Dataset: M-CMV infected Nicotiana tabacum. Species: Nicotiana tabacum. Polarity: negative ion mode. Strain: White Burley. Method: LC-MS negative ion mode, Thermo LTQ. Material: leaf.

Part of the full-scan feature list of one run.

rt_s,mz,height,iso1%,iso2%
6,111.2,9.7e2,-,-
8,96.3,9.1e2,-,-
13,254.3,7.3e2,-,-
15,86.4,7.6e2,-,-
18,96.3,1.1e3,-,-
24,111.1,8.1e2,-,-
30,86.4,6.6e2,-,-
33,826.8,5.6e2,-,-
33,405.0,1.8e3,21,-
33,382.7,1.4e3,-,-
33,638.4,7.5e2,-,-
34,427.0,2.5e3,-,-
34,409.1,2.4e3,-,-
34,391.1,1.9e3,-,-
34,407.1,1.4e3,-,-
35,203.0,2.0e3,-,-
36,207.0,4.4e3,7,-
36,392.9,4.2e3,-,-
36,150.0,1.2e3,-,-
36,261.0,1.1e3,-,-
37,364.3,4.2e3,-,-
37,431.0,4.1e3,-,-
37,236.2,1.4e3,-,-
37,387.0,4.5e3,-,-
37,288.0,4.5e3,-,-
37,385.1,4.7e3,-,-
37,395.9,4.6e3,-,-
37,462.8,4.6e3,-,-
37,554.7,4.6e3,-,-
37,325.9,4.4e3,-,-
37,301.2,4.3e3,-,-
37,422.0,4.3e3,-,-
37,491.8,4.2e3,-,-
37,423.9,4.1e3,-,-
37,349.1,4.0e3,-,-
37,571.8,4.0e3,53,-
37,421.0,3.9e3,-,-
37,480.9,3.9e3,-,-
37,111.0,3.9e3,-,-
37,459.1,3.9e3,-,-
37,319.0,3.8e3,-,-
37,229.0,3.8e3,-,-
37,498.0,3.8e3,-,-
37,352.1,3.7e3,-,-
37,350.1,3.7e3,-,-
37,492.8,3.7e3,-,-
37,506.9,3.7e3,-,-
37,309.0,3.6e3,-,-
37,323.1,3.6e3,-,-
37,303.0,3.5e3,-,-
37,494.0,3.5e3,-,-
37,528.1,3.5e3,-,-
37,218.1,3.5e3,-,-
37,331.0,3.5e3,-,-
37,447.0,3.5e3,-,-
37,497.0,3.4e3,-,-
37,454.0,3.4e3,-,-
37,414.0,3.4e3,-,-
37,398.8,3.4e3,-,-
37,154.9,3.2e3,-,-
37,341.0,3.2e3,-,-
37,345.0,3.1e3,-,-
37,189.0,3.1e3,-,-
37,405.0,3.1e3,-,-
37,363.0,3.0e3,-,-
37,562.0,3.0e3,-,-
37,628.2,3.0e3,-,-
37,379.9,3.0e3,-,-
37,278.0,2.9e3,-,-
37,489.9,2.9e3,-,-
37,558.8,2.8e3,-,-
37,444.1,2.8e3,-,-
37,756.9,2.7e3,-,-
37,591.9,2.6e3,-,-
37,353.1,2.6e3,-,-
37,737.9,2.5e3,-,-
37,650.0,2.4e3,-,-
37,716.9,2.4e3,-,-
37,744.9,2.3e3,-,-
37,416.1,2.2e3,-,-
37,586.8,2.2e3,-,-
37,663.8,2.1e3,-,-
37,749.0,2.1e3,-,-
38,241.0,4.4e3,-,-
38,543.8,4.4e3,51,-
38,140.0,4.3e3,-,-
38,326.9,4.2e3,-,-
38,511.9,4.2e3,-,-
38,520.9,4.1e3,-,-
38,383.0,4.0e3,-,-
38,312.9,4.0e3,-,-
38,596.8,3.9e3,-,-
38,198.0,3.8e3,-,-
38,457.0,3.6e3,-,-
38,282.0,3.6e3,-,-
38,198.9,3.5e3,-,-
38,441.1,3.4e3,-,-
38,526.0,3.4e3,-,-
38,311.9,3.4e3,-,-
38,484.9,3.4e3,-,-
